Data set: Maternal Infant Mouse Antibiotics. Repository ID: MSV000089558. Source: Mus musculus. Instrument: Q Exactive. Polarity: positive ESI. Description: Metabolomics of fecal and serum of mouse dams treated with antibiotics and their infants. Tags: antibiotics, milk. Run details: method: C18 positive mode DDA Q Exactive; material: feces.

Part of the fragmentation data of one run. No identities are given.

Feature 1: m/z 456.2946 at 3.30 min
70.0656:1000
81.0701:729
93.0700:747
95.0856:864
107.0856:789
109.1013:802
119.0857:664
121.1013:810
149.0964:689
177.0546:559
213.1644:626
228.0482:606
269.1902:714
387.2538:618
